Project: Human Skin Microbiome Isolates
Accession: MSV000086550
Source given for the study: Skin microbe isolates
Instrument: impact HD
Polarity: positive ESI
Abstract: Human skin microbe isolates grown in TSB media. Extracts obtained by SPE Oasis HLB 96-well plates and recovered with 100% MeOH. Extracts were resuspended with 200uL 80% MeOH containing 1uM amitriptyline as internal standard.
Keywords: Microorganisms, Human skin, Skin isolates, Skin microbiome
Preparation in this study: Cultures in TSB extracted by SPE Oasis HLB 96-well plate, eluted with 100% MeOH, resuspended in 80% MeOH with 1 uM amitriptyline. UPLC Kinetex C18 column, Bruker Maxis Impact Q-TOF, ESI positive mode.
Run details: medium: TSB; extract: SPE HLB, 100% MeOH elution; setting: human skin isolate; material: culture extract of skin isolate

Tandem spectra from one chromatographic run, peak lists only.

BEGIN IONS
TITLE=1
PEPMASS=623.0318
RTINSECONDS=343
331.9428 13
393.9625 22
413.9706 13
415.9656 15
455.9813 21
475.9893 20
477.9843 36
540.0035 100
558.0154 35
623.0312 88
END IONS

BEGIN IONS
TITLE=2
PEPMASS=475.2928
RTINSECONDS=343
229.1405 5
251.0296 90
252.0336 16
307.0959 100
308.0990 20
309.1029 4
311.2810 3
363.1627 61
364.1662 13
419.2352 3
END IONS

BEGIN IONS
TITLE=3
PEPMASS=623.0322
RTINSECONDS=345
331.9419 13
393.9625 29
413.9693 14
415.9668 15
455.9828 21
475.9898 23
477.9845 35
540.0038 100
558.0146 33
623.0320 86
END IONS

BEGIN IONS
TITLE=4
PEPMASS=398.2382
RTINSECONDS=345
283.2547 19
398.2384 100
END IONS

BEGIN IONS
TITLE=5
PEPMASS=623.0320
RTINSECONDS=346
331.9430 11
393.9630 22
413.9695 12
415.9648 13
455.9818 19
475.9908 22
477.9837 38
540.0035 100
558.0150 33
623.0313 80
END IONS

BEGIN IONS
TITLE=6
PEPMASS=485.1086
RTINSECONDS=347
283.2477 9
485.1101 100
END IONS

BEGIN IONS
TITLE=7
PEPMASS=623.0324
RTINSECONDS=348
331.9431 12
393.9625 21
413.9698 13
415.9661 15
455.9825 19
475.9888 24
477.9850 39
540.0038 100
558.0131 34
623.0312 87
END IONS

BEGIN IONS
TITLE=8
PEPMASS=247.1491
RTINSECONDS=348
98.0276 15
120.0504 24
124.0574 100
125.0598 5
148.0602 20
153.0391 8
154.0464 22
165.0883 6
172.0859 9
END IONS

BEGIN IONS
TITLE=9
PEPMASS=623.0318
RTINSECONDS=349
331.9430 13
393.9627 25
413.9693 14
415.9661 15
455.9821 19
475.9888 21
477.9850 34
540.0038 100
558.0149 31
623.0317 78
END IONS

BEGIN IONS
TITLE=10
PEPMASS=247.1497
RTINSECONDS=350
83.0243 5
98.0263 8
107.0273 8
120.0498 25
124.0574 100
148.0599 14
154.0479 28
165.0872 8
END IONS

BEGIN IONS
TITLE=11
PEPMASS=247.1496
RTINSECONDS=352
98.0276 6
103.0214 5
107.0272 14
120.0502 35
124.0567 100
125.0549 9
148.0615 16
154.0478 32
165.0905 9
172.0860 8
END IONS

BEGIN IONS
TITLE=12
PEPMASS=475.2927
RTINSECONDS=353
147.0914 5
229.1365 8
251.0301 100
252.0317 7
307.0972 84
308.1007 19
311.2846 4
363.1621 68
364.1663 12
365.1715 5
END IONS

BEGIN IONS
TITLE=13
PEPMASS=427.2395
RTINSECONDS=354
84.0447 3
125.1034 1
215.1180 4
299.2490 2
301.1311 2
311.2826 100
312.2848 17
315.1094 4
327.2771 2
427.2376 11
END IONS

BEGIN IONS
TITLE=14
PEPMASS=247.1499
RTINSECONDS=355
91.0189 10
98.0256 6
107.0260 10
120.0503 36
124.0566 100
125.0590 6
148.0587 12
153.0391 6
154.0485 22
165.0880 8
END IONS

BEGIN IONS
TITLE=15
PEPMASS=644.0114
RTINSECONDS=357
255.2148 25
256.2202 11
283.2487 100
284.2499 20
285.2609 7
311.2817 25
312.2837 8
640.5884 12
641.5941 14
644.0115 8
END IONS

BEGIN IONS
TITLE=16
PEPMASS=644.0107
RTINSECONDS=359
255.2133 30
256.2217 6
283.2492 100
284.2544 15
285.2545 6
311.2811 29
312.2853 14
640.5856 6
641.5818 8
644.0084 10
END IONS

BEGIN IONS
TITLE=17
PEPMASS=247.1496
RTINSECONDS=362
70.0249 6
99.8670 5
107.0295 5
120.0501 21
124.0571 100
125.0615 4
148.0603 14
154.0478 15
172.0849 5
END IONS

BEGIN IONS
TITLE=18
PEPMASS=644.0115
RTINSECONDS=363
255.2172 32
256.2197 12
283.2483 100
284.2518 22
311.2817 32
312.2846 5
640.5837 9
641.3964 13
641.5871 10
644.0068 7
END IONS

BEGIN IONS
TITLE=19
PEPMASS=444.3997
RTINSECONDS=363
95.0504 1
311.2821 100
312.2854 29
313.2817 2
325.2979 13
326.3006 1
444.4006 6
END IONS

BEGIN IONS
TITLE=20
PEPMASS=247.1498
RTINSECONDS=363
93.0346 5
98.0245 12
107.0276 6
120.0504 31
124.0569 100
125.0574 8
148.0607 24
153.0391 6
154.0477 33
165.0835 7
END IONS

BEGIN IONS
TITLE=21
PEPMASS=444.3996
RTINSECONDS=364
311.2826 100
312.2857 31
313.2896 3
325.2974 10
326.3030 1
444.3986 11
END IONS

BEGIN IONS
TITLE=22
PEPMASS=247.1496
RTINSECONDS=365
98.0249 5
103.0212 4
107.0269 8
120.0506 34
124.0568 100
125.0582 8
148.0603 17
154.0485 15
165.0891 7
172.0914 5
END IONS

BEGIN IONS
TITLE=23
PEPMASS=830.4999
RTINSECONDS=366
111.0848 4
123.0894 6
278.0038 6
299.2456 26
300.2464 7
311.2455 8
535.4686 100
536.4747 42
537.4763 7
830.4877 4
END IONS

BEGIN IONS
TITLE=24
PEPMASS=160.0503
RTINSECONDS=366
105.0357 5
115.0231 21
117.0263 19
130.0362 100
131.0432 8
132.0490 5
143.0453 28
160.0491 27
END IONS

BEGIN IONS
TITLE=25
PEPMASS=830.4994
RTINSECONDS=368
219.1935 6
234.9578 5
296.0154 5
299.2433 29
311.2448 4
353.2574 4
535.4700 100
536.4707 48
537.4780 7
830.4998 5
END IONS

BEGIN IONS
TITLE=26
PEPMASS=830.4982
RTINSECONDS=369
219.1903 5
237.2002 4
296.0186 4
299.2441 24
300.2505 5
311.2447 5
535.4704 100
536.4741 44
537.4772 8
830.5043 3
END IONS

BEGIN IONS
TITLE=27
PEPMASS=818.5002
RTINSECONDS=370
95.0506 4
137.1054 3
278.0057 2
296.0162 3
299.2436 10
300.2495 4
523.4686 100
524.4720 45
525.4765 7
818.5083 3
END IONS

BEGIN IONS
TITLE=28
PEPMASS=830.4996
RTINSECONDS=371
137.1037 3
296.0173 3
299.2462 20
300.2476 3
311.2459 8
353.2584 3
535.4682 100
536.4748 33
537.4750 5
830.4943 4
END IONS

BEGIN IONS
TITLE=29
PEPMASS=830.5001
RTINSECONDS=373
121.0701 4
135.0863 5
219.1900 4
299.2462 29
300.2489 8
311.2454 10
535.4701 100
536.4740 46
537.4727 8
830.4974 5
END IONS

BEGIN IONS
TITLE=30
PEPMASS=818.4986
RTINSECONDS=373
111.0862 3
123.0882 7
137.1044 2
268.2495 4
299.2423 10
300.2449 3
523.4696 100
524.4717 42
525.4756 8
818.5008 3
END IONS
